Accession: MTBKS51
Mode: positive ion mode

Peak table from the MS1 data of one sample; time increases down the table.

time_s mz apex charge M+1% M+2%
891 456.451 4.6e1 - - -
891 600.471 4.5e1 - - -
891 449.377 3.6e1 - - -
891 582.590 3.5e1 - - -
891 415.304 3.2e1 - - -
891 453.407 5.4e1 - - -
891 396.333 5.3e1 - - -
891 443.332 4.7e1 - - -
891 479.440 4.5e1 - - -
891 560.505 4.0e1 - - -
891 574.526 3.9e1 - - -
891 411.354 3.9e1 - - -
892 526.433 1.1e2 - - -
892 513.419 4.3e1 - - -
892 528.414 9.8e1 - - -
892 494.467 7.5e1 - - -
892 529.443 7.1e1 - - -
892 556.441 5.5e1 - - -
892 485.377 5.3e1 - - -
892 453.417 4.6e1 - - -
892 407.332 4.3e1 - - -
893 498.401 6.9e1 - - -
893 564.538 6.5e1 - - -
893 366.316 4.6e1 - - -
893 470.468 4.1e1 - - -
893 639.278 4.0e1 - - -
893 716.554 3.2e1 - - -
893 504.446 6.4e1 - - -
893 703.541 3.9e1 - - -
893 557.453 3.3e1 - - -
894 570.462 9.5e1 - - -
894 438.383 8.8e1 - - -
894 534.497 6.8e1 - - -
894 530.462 5.6e1 - - -
894 396.339 5.3e1 - - -
894 554.560 4.9e1 - - -
894 437.373 4.4e1 - - -
894 514.421 4.3e1 - - -
894 610.626 3.2e1 - - -
894 478.441 8.8e1 - - -
894 505.446 4.3e1 - - -
894 585.494 3.5e1 - - -
895 482.458 7.9e1 - - -
895 490.430 7.4e1 - - -
895 284.912 5.8e1 - - -
895 746.559 5.6e1 - - -
895 467.436 5.4e1 - - -
895 447.354 5.3e1 - - -
895 560.514 4.7e1 - - -
895 409.352 4.7e1 - - -
895 422.367 4.3e1 - - -
895 463.402 4.2e1 - - -
895 141.981 1.0e2 - - -
895 465.406 5.9e1 - - -
895 479.438 4.9e1 - - -
895 501.409 3.9e1 - - -
895 632.606 3.7e1 - - -
895 565.542 3.6e1 - - -
896 614.492 9.8e1 - - -
896 542.433 6.8e1 1 49 -
896 540.440 6.7e1 - - -
896 493.440 5.1e1 - - -
896 516.445 4.2e1 - - -
896 142.989 4.2e1 - - -
896 420.348 3.1e1 - - -
896 410.353 7.7e1 - - -
896 572.438 6.8e1 - - -
896 503.427 4.7e1 - - -
896 174.958 4.6e1 - - -
896 412.379 3.6e1 - - -
897 484.389 1.2e2 - - -
897 520.477 7.4e1 - - -
897 464.420 6.8e1 - - -
897 502.427 5.5e1 - - -
897 145.955 4.5e1 - - -
897 265.247 4.1e1 - - -
897 533.384 3.9e1 - - -
898 566.553 7.6e1 - - -
898 618.579 5.0e1 - - -
898 544.472 4.6e1 - - -
898 411.360 4.4e1 - - -
898 517.447 4.4e1 - - -
898 442.432 4.4e1 - - -
898 634.613 4.3e1 - - -
898 619.429 4.2e1 - - -
898 397.341 3.7e1 - - -
898 468.442 1.1e2 - - -
898 608.595 5.3e1 - - -
898 659.517 4.8e1 - - -
898 419.338 4.8e1 - - -
898 462.403 4.5e1 - - -
898 533.480 4.0e1 - - -
898 577.537 3.5e1 - - -
899 550.524 7.6e1 - - -
899 576.545 7.1e1 - - -
899 488.406 6.2e1 - - -
899 439.394 4.7e1 - - -
899 473.367 4.6e1 - - -
899 598.492 4.2e1 - - -
899 644.490 3.2e1 - - -
899 434.363 3.1e1 - - -
899 456.444 5.5e1 - - -
899 620.599 5.3e1 - - -
899 622.631 5.0e1 - - -
899 568.580 4.2e1 - - -
899 515.429 3.3e1 - - -
899 407.329 3.2e1 - - -
900 584.479 6.1e1 - - -
900 426.395 4.5e1 - - -
900 616.580 3.7e1 - - -
900 597.476 3.5e1 - - -
900 592.568 6.4e1 - - -
900 591.551 4.8e1 - - -
900 596.610 4.0e1 - - -
900 357.262 3.4e1 - - -
901 453.409 6.7e1 - - -
901 512.405 6.6e1 - - -
901 445.332 6.3e1 - - -
901 574.519 5.6e1 - - -
901 608.609 4.9e1 - - -
901 380.320 4.7e1 - - -
901 145.958 4.6e1 - - -
901 648.634 4.4e1 - - -
901 368.308 3.3e1 - - -
901 182.960 1.1e2 - - -
901 570.456 1.0e2 - - -
901 478.434 9.1e1 - - -
901 520.474 8.3e1 - - -
901 529.435 7.3e1 - - -
901 541.440 3.7e1 - - -
901 176.953 3.4e1 - - -
901 567.566 3.4e1 - - -
902 526.426 9.9e1 - - -
902 487.387 7.0e1 - - -
902 556.449 6.8e1 - - -
902 568.558 5.1e1 - - -
902 499.398 5.1e1 - - -
902 746.567 4.6e1 - - -
902 461.368 4.6e1 - - -
902 490.441 7.6e1 - - -
902 620.589 5.6e1 - - -
902 422.361 5.4e1 - - -
902 448.374 4.0e1 - - -
902 607.581 3.6e1 - - -
902 686.531 3.4e1 - - -
902 455.350 3.1e1 - - -
903 622.622 6.5e1 - - -
903 465.406 7.7e1 - - -
903 464.408 7.5e1 - - -
903 498.403 7.1e1 - - -
903 604.579 6.1e1 - - -
903 470.463 5.8e1 - - -
903 571.465 5.8e1 - - -
903 473.369 4.7e1 - - -
904 475.400 7.3e1 - - -
904 165.987 4.7e1 - - -
904 453.779 3.8e1 - - -
904 624.633 3.6e1 - - -
904 445.326 6.9e1 - - -
904 540.547 5.3e1 - - -
904 459.347 5.0e1 - - -
904 646.618 4.1e1 - - -
904 336.305 3.7e1 - - -
904 256.913 3.5e1 - - -
904 677.197 3.5e1 - - -
904 471.356 3.1e1 - - -
905 410.348 9.6e1 - - -
905 578.555 8.8e1 - - -
905 502.435 6.1e1 - - -
905 151.950 6.0e1 - - -
905 435.361 5.5e1 - - -
905 531.463 5.1e1 - - -
905 526.537 4.6e1 - - -
905 648.643 4.5e1 - - -
905 501.393 4.4e1 - - -
905 678.240 4.3e1 - - -
905 474.401 4.2e1 - - -
905 542.440 8.8e1 - - -
905 536.507 8.4e1 - - -
905 604.568 7.4e1 - - -
905 467.425 6.9e1 - - -
905 493.452 5.7e1 - - -
905 516.448 5.5e1 - - -
905 425.371 5.1e1 - - -
905 616.460 5.1e1 - - -
905 585.487 3.9e1 - - -
905 472.372 3.1e1 - - -
906 456.452 5.7e1 - - -
906 437.370 5.4e1 - - -
906 433.343 5.2e1 - - -
906 427.385 4.7e1 - - -
906 182.963 1.3e2 - - -
906 564.534 8.2e1 - - -
906 548.503 8.1e1 - - -
906 465.399 7.6e1 - - -
906 447.354 7.4e1 - - -
906 487.371 7.1e1 - - -
906 488.404 6.5e1 - - -
906 422.367 6.2e1 - - -
906 498.495 6.1e1 - - -
